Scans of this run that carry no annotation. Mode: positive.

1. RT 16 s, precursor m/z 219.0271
82.944:6 104.105:13 134.018:8 135.977:7 144.069:12 149.993:11 150.015:18 159.047:9 160.033:8 173.087:11 173.983:10 177.052:9 203.040:8 219.026:100

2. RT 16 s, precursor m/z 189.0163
84.079:7 96.918:7 102.095:5 112.892:5 116.072:6 120.968:10 124.025:7 129.097:4 130.081:14 130.100:5 171.150:8 176.992:5 184.013:4 189.017:100

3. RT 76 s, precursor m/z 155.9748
88.967:27 111.983:29 113.036:20 116.988:25 121.033:29 131.949:25 132.957:39 135.041:34 142.955:70 142.981:32 147.030:29 148.975:30 150.968:100 155.974:88

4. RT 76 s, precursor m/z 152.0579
79.026:13 88.950:8 94.062:8 109.987:10 110.974:11 128.022:9 131.000:8 134.008:8 135.030:13 146.030:11 152.058:100

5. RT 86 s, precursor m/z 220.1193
84.960:10 90.057:16 100.075:10 127.111:10 132.977:9 138.037:9 144.990:11 162.076:9 176.109:8 180.060:8 184.094:10 202.107:8 203.150:11 220.120:100

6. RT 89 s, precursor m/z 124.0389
84.958:13 124.039:100

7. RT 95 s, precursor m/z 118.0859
117.070:11 117.960:8 118.085:100

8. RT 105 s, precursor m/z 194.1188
84.079:10 120.082:13 121.100:5 123.055:7 123.098:9 135.043:15 150.044:9 153.091:8 156.036:8 173.033:7 177.126:6 179.103:8 192.127:6 194.120:100

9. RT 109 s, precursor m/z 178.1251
84.053:5 86.092:5 98.974:8 116.069:9 119.049:10 145.025:10 149.013:8 150.019:8 154.014:10 154.083:10 155.009:8 159.940:5 170.043:7 178.126:100

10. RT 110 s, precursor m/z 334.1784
130.063:29 130.084:24 166.089:21 170.064:24 175.089:55 185.166:44 188.070:31 199.142:21 213.162:42 221.094:100 316.168:24 319.136:37 332.188:23 334.181:51

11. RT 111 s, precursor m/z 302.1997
102.094:19 116.070:19 123.115:13 149.095:12 158.105:16 185.166:27 187.111:100 189.120:18 198.075:18 203.077:15 213.162:15 218.147:13 239.136:13 300.186:24

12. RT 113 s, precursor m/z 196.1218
82.015:11 84.077:12 97.079:13 100.085:14 120.060:14 120.081:100 121.086:23 128.061:10 133.061:10 147.113:26 171.993:18 172.111:13 185.141:11 196.123:68

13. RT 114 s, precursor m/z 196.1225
84.078:16 92.060:6 120.081:100 130.061:9 130.084:17 150.057:6 155.973:6 162.133:7 169.033:8 173.123:9 173.989:12 179.089:7 188.116:7 196.123:75

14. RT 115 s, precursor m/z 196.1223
120.080:100 130.086:10 147.112:13 149.088:6 151.966:6 155.973:17 156.981:5 157.102:5 158.078:6 173.982:10 177.103:6 178.052:5 178.126:6 196.120:40

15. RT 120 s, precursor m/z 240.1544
85.100:6 86.093:8 109.064:5 110.073:15 116.069:10 122.071:6 122.101:8 130.087:6 167.027:9 200.192:7 216.125:6 224.069:6 235.079:6 240.156:100

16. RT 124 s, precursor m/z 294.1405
86.095:19 120.082:66 136.076:55 145.049:27 166.082:37 181.056:27 188.076:23 193.136:30 230.116:30 235.127:22 248.129:35 249.108:23 292.198:22 294.141:100

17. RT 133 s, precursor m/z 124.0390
78.035:5 124.040:100

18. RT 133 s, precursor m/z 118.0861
114.521:16 118.086:100

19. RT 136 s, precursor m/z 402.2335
97.102:7 144.176:9 187.100:10 241.146:7 254.113:13 286.175:12 290.156:12 295.122:8 315.126:8 343.190:8 368.232:7 400.203:9 400.237:8 402.235:100

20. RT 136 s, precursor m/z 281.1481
114.053:20 116.066:22 132.100:11 136.075:13 163.088:11 165.122:10 181.099:19 185.873:12 198.122:11 199.079:12 234.084:11 236.118:12 264.108:11 281.147:100

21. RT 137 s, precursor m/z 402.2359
116.073:19 129.075:13 172.112:10 176.069:17 189.089:11 252.127:13 254.112:10 289.145:23 314.158:15 318.255:10 343.193:15 385.217:11 400.238:15 402.235:100

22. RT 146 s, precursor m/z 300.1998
102.092:16 118.140:9 143.094:14 145.051:9 157.057:11 159.093:25 171.077:14 193.137:51 202.112:18 205.259:9 216.123:32 227.131:15 250.156:10 300.198:100

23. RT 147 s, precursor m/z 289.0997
84.079:6 85.038:9 86.058:6 102.091:9 154.125:7 185.110:8 193.146:8 202.108:10 223.822:8 240.098:7 243.092:7 243.145:6 287.159:16 289.097:100

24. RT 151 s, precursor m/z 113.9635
86.056:15 90.946:34 113.962:100

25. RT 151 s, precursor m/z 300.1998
81.068:14 116.068:22 123.116:18 143.118:39 145.046:11 159.095:12 171.116:20 182.078:11 184.099:11 193.139:14 202.107:19 216.120:25 285.125:12 300.200:100

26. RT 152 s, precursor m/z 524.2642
181.133:11 208.093:9 213.122:9 226.108:12 229.161:13 244.116:16 263.135:12 317.198:9 345.185:15 381.210:17 409.206:15 440.220:15 506.248:12 524.261:100

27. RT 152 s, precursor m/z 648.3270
156.067:14 181.131:11 231.136:100 274.127:16 279.133:11 287.153:15 299.122:14 314.176:18 317.142:16 500.284:12 531.125:12 645.323:12 646.295:12 648.329:17

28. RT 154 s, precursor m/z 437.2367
86.094:8 116.073:14 213.123:11 229.159:8 256.131:7 283.180:7 286.146:6 322.184:7 324.149:9 330.837:7 391.232:7 435.199:9 435.240:8 437.234:100

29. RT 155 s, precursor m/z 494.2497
136.071:7 150.090:10 178.085:30 196.099:16 214.109:24 215.139:10 263.149:7 319.159:7 325.154:7 333.187:6 345.180:8 379.189:7 440.223:19 494.250:100

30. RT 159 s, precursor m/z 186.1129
98.975:7 122.029:15 126.092:14 138.056:8 140.110:17 144.027:7 144.957:5 153.066:16 162.039:12 164.025:7 178.066:14 181.003:9 186.115:100

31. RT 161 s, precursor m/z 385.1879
116.070:16 123.054:23 127.085:8 155.080:21 157.098:6 227.136:6 240.174:10 263.143:40 264.141:13 268.166:36 271.108:6 383.105:7 383.216:12 385.188:100

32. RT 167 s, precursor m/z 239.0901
95.086:8 98.987:7 111.078:12 113.073:9 133.085:9 139.078:11 179.141:7 191.082:7 200.074:8 201.148:7 207.062:7 207.115:7 227.053:7 239.092:100

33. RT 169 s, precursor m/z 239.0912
95.084:7 102.063:11 107.047:8 109.100:7 111.076:7 122.061:9 124.992:8 136.072:7 198.126:8 206.073:12 221.163:14 226.097:9 226.148:11 239.090:100

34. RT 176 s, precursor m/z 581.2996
118.087:22 120.082:84 121.086:38 225.167:34 245.136:26 265.159:40 266.163:25 385.220:50 386.225:24 449.225:33 449.728:40 522.757:61 523.262:54 581.295:100

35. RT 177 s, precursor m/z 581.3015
84.042:12 120.080:100 136.075:11 225.170:20 265.154:31 326.173:14 349.221:12 377.098:12 385.220:22 522.767:28 523.262:46 523.762:12 579.333:23 581.295:16

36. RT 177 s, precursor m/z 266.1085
100.074:16 103.075:15 121.103:12 131.077:17 152.071:12 177.003:11 182.052:23 187.025:13 195.841:13 228.121:18 236.986:14 238.122:17 239.142:100 240.146:18

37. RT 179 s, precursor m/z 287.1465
115.077:11 124.077:10 152.010:9 205.126:11 215.127:27 232.132:10 240.161:9 249.117:12 254.057:10 263.891:10 266.063:13 277.097:13 278.101:11 287.147:100

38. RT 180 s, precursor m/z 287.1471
77.040:9 86.092:16 133.098:9 158.098:8 169.092:8 172.109:8 194.120:11 212.123:8 215.125:17 249.059:8 253.145:12 272.193:8 285.134:8 287.148:100

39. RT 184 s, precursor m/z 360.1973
86.095:17 116.065:33 117.066:15 183.114:16 201.106:19 219.088:16 229.108:21 229.157:100 258.153:19 340.216:15 343.213:19 348.053:21 358.182:26 360.199:85

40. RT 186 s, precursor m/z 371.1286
86.094:20 129.101:30 155.083:16 166.087:100 167.021:17 167.093:18 168.102:53 186.027:19 198.112:34 215.137:32 255.169:16 291.167:59 293.184:50 311.218:14

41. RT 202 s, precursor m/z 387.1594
119.085:3 126.091:4 127.050:3 134.096:12 158.097:3 180.103:100 181.103:3 241.120:4 273.126:4 305.185:32 306.192:10 371.254:5 385.181:8 387.162:3

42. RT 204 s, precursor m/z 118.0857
106.509:4 118.087:100

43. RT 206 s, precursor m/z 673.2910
164.075:7 212.131:7 279.137:6 282.180:7 285.161:15 343.167:39 344.172:71 345.186:20 427.179:6 468.256:6 469.258:9 548.205:11 671.336:11 673.288:100

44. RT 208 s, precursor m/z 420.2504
116.068:7 145.103:14 180.109:9 194.106:11 196.080:7 249.158:24 277.158:8 294.155:17 303.169:8 313.221:8 321.184:25 418.161:7 418.237:68 420.250:100

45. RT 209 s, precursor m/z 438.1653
116.070:8 129.055:6 183.151:9 305.090:7 305.184:7 323.105:19 326.207:10 341.109:7 385.232:7 387.259:13 420.150:14 435.677:7 436.232:12 438.168:100

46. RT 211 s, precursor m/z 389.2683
101.061:17 133.105:18 141.090:17 171.121:16 229.161:17 241.149:16 309.220:17 331.206:18 340.230:23 353.244:23 371.186:15 371.255:20 387.235:28 389.267:100

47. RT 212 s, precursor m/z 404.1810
110.073:12 133.087:13 175.047:12 202.095:11 202.123:31 209.119:12 230.114:18 256.826:15 273.123:16 287.215:12 353.246:11 369.251:14 386.167:23 404.183:100

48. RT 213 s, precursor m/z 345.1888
120.080:6 131.084:6 173.135:8 178.079:6 186.109:8 211.147:6 273.170:25 307.149:6 311.194:7 311.219:7 329.205:9 343.170:10 343.208:6 345.191:100

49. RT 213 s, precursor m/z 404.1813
145.104:19 197.126:21 202.121:72 209.072:21 227.183:21 230.119:30 251.161:20 273.125:23 351.230:25 370.240:21 371.259:20 386.187:22 387.252:25 404.181:100

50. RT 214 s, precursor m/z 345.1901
82.078:2 148.979:3 162.076:3 169.102:3 273.170:30 289.135:2 289.174:3 301.128:3 305.112:2 323.069:3 329.216:2 335.685:2 343.121:4 345.189:100

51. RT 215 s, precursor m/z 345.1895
145.101:6 148.135:4 221.155:4 251.053:3 268.215:4 273.113:4 273.167:32 274.171:11 299.157:4 328.137:6 328.218:4 329.185:7 343.172:6 345.189:100

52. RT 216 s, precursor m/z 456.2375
116.070:100 139.030:15 169.128:17 182.120:27 214.110:30 253.111:15 262.150:14 285.173:14 328.029:12 341.172:46 344.088:16 383.115:14 452.984:17 454.214:34

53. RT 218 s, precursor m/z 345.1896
130.067:7 159.115:8 183.113:7 255.212:11 267.207:10 273.176:10 289.181:7 293.204:7 307.114:8 316.109:7 329.217:11 333.735:9 343.187:15 345.190:100

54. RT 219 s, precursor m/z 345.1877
125.094:8 184.030:6 202.082:6 213.095:7 233.156:7 243.149:7 245.153:6 254.197:7 267.026:6 273.172:21 293.131:6 329.209:9 343.143:14 345.187:100

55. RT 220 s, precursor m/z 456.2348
116.069:100 124.077:10 133.033:12 135.091:11 180.102:10 213.123:9 262.145:10 286.259:9 313.176:11 341.170:40 422.220:9 439.279:16 453.210:20 454.251:13

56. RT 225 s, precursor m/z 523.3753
116.065:11 169.133:56 185.164:13 197.131:29 205.122:16 303.176:12 377.139:14 409.285:17 464.294:13 487.365:13 498.484:11 507.497:23 521.299:12 523.374:100

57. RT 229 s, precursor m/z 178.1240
84.963:15 130.083:10 131.000:6 136.073:7 136.114:6 149.009:8 178.126:100

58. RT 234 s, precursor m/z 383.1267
126.130:15 195.139:8 213.099:10 228.125:18 267.188:8 273.162:18 301.156:100 302.163:46 303.224:8 351.829:10 363.238:9 381.192:25 381.261:12 383.128:14

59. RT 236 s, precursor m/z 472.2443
168.071:15 180.104:100 301.154:14 303.169:22 347.164:40 351.199:16 369.198:30 449.150:15 451.169:34 456.699:16 469.219:16 469.255:16 470.171:15 472.243:69

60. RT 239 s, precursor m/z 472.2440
180.102:100 181.109:10 278.220:4 303.169:22 304.175:6 345.146:5 347.162:33 348.165:9 434.158:4 451.171:17 452.170:7 469.265:4 470.220:10 472.246:60

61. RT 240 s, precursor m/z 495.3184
116.069:7 156.144:7 163.110:4 184.075:15 202.085:8 213.125:100 214.127:7 304.157:5 305.177:5 312.190:9 313.193:6 435.275:5 493.233:6 493.281:7

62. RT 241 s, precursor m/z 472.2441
108.048:5 168.062:5 180.103:100 181.105:11 277.221:12 303.173:23 304.172:7 345.140:5 347.158:35 351.189:8 433.160:6 451.167:23 453.159:9 472.245:48

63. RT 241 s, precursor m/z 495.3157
133.033:5 184.072:6 190.091:5 213.124:100 216.127:6 269.193:8 283.203:6 293.215:4 304.156:7 312.193:13 348.153:4 492.260:4 492.771:4 493.238:6

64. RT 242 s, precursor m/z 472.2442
167.128:8 168.068:11 180.104:100 181.106:27 182.086:11 227.178:8 303.171:34 347.159:32 348.166:22 351.185:17 369.197:23 433.154:11 451.164:41 472.242:90

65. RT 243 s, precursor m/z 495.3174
116.070:8 156.138:7 184.072:7 184.136:9 213.125:100 214.132:8 284.202:7 307.149:7 312.197:11 492.269:7 493.215:6 493.270:9 493.783:6 495.322:14

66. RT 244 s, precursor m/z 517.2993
126.023:6 161.130:7 209.133:5 277.192:8 278.096:5 337.258:6 420.248:7 462.274:10 480.275:12 481.278:5 498.494:4 515.248:7 515.287:7 517.300:100

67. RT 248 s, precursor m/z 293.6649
168.100:44 177.070:48 189.123:42 212.104:40 214.116:52 223.118:58 232.124:71 241.130:100 248.759:39 250.134:62 261.777:38 262.145:38 271.148:58 280.152:76

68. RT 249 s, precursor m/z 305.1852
97.014:5 149.014:7 180.102:100 181.109:10 183.091:11 189.045:6 260.090:5 271.156:5 286.146:5 290.202:7 292.142:10 295.160:9 299.206:6 303.155:5

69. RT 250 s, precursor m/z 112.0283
84.016:11 88.004:8 89.003:4 93.019:20 97.009:21 97.056:6 98.004:12 98.020:11 99.020:13 100.011:9 104.001:7 106.014:13 107.013:6 112.028:100

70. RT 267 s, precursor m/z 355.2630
97.099:9 131.082:21 145.098:13 159.116:22 171.114:12 179.107:15 211.150:17 334.172:13 335.193:10 337.258:11 340.207:11 341.254:14 353.244:33 355.261:100

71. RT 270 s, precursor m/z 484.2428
152.071:13 166.086:10 180.103:14 183.102:11 331.168:15 359.164:100 360.161:12 369.244:54 371.255:11 429.216:10 436.265:10 482.228:20 482.327:19 484.245:34

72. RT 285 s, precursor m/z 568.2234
373.269:10 393.214:25 411.221:43 412.225:12 429.233:31 430.241:10 447.244:24 465.253:11 527.199:72 528.203:7 529.194:8 545.210:100 546.212:19 565.357:8

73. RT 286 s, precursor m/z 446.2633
121.065:8 199.156:10 236.127:11 303.198:10 349.212:34 407.280:10 409.290:9 410.274:7 413.300:10 417.253:10 429.261:10 430.308:7 443.249:7 446.264:100

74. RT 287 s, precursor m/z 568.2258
182.081:22 393.211:29 394.216:16 411.224:87 429.232:53 430.233:12 447.238:32 448.252:16 465.247:18 509.183:19 527.199:88 528.214:18 545.210:100 546.213:46

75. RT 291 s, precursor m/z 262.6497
147.115:22 161.076:25 206.116:32 223.116:33 223.140:25 224.125:89 230.067:22 232.129:27 233.104:42 233.134:100 240.118:32 241.127:31 254.149:31 261.129:30

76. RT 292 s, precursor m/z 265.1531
131.089:19 189.043:18 206.111:21 215.120:83 223.123:28 224.129:52 233.130:95 234.130:22 235.127:21 242.137:75 245.142:29 251.140:25 254.144:100 263.152:24

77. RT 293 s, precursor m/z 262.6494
110.136:28 111.084:32 144.070:29 163.077:41 167.046:42 176.083:43 181.056:28 186.100:38 189.085:29 215.124:37 224.124:82 233.129:100 242.139:85 261.132:52

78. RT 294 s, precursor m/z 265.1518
81.067:42 95.085:26 107.050:28 119.088:27 169.072:20 183.087:26 199.061:28 215.119:24 223.120:24 224.126:77 233.131:100 247.135:19 254.143:86 263.151:79

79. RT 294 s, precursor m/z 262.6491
107.085:39 147.121:22 160.084:18 160.101:25 197.136:22 206.109:30 214.119:22 224.129:100 229.084:23 233.127:22 241.205:19 242.141:34 253.862:19 259.147:29

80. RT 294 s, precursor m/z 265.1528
81.068:27 97.994:32 143.058:25 145.104:33 161.135:36 177.089:39 206.114:36 207.058:27 211.067:25 215.117:73 224.124:100 233.132:42 254.142:67 263.151:42

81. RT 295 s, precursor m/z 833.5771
245.159:12 353.246:43 354.247:12 355.263:44 371.257:40 372.260:11 373.274:58 389.267:100 390.276:27 405.276:11 407.282:22 426.318:14 431.279:20 833.578:15

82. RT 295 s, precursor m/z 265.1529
81.068:12 107.085:14 156.071:13 170.081:26 206.121:23 212.115:15 215.118:43 216.113:15 224.127:100 232.125:17 233.130:45 236.137:22 254.148:23 263.150:69

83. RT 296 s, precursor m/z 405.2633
145.105:17 171.118:13 213.131:13 253.160:14 351.235:26 353.244:29 354.252:22 369.245:44 371.258:46 387.257:64 388.253:16 389.271:21 403.239:14 405.268:100

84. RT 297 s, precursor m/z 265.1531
152.093:53 197.059:44 206.110:60 214.111:44 215.123:77 223.120:98 224.125:100 225.134:41 236.138:40 243.159:65 247.038:51 253.862:44 255.154:56 263.142:47

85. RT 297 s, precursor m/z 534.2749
362.237:42 363.232:16 411.218:14 429.233:14 447.251:20 465.254:19 466.252:12 483.264:53 484.269:29 493.249:16 511.259:100 512.251:21 531.324:14 531.362:34

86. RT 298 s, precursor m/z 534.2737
362.231:61 381.316:21 382.316:14 399.333:16 411.221:21 417.334:16 429.232:27 447.248:15 448.240:13 465.251:33 483.263:54 511.258:100 512.258:25 531.359:29

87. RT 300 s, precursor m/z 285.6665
194.098:15 206.114:58 215.120:25 216.123:13 218.127:21 224.125:100 225.130:13 233.132:74 242.137:73 251.142:69 260.147:62 263.154:46 272.157:66 274.156:22

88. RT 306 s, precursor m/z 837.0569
355.263:55 356.265:15 373.275:29 411.222:12 426.321:11 429.233:15 431.279:100 432.280:30 447.243:26 465.253:24 632.414:53 632.913:32 633.418:19 837.058:28

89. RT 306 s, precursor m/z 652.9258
355.265:39 356.266:20 373.277:16 411.220:12 412.220:7 429.231:23 447.243:25 465.254:25 614.406:13 632.413:100 632.914:79 633.418:42 633.922:7 641.415:11

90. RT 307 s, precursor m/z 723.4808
159.117:13 173.133:6 251.177:9 269.190:25 297.189:4 315.197:49 316.196:15 337.258:13 355.264:80 356.268:28 373.275:100 374.278:32 391.285:28 392.282:6

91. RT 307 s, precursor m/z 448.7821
95.082:22 159.115:26 161.134:30 355.263:66 356.267:22 373.277:78 391.284:29 410.263:47 411.225:29 419.264:24 429.234:29 437.277:65 437.782:27 447.242:100

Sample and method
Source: Mus musculus
Acquired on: maXis
Preparation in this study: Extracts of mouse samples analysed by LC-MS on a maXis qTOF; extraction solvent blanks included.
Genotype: Cd8a knockout
Model: MUP-uPA
Title: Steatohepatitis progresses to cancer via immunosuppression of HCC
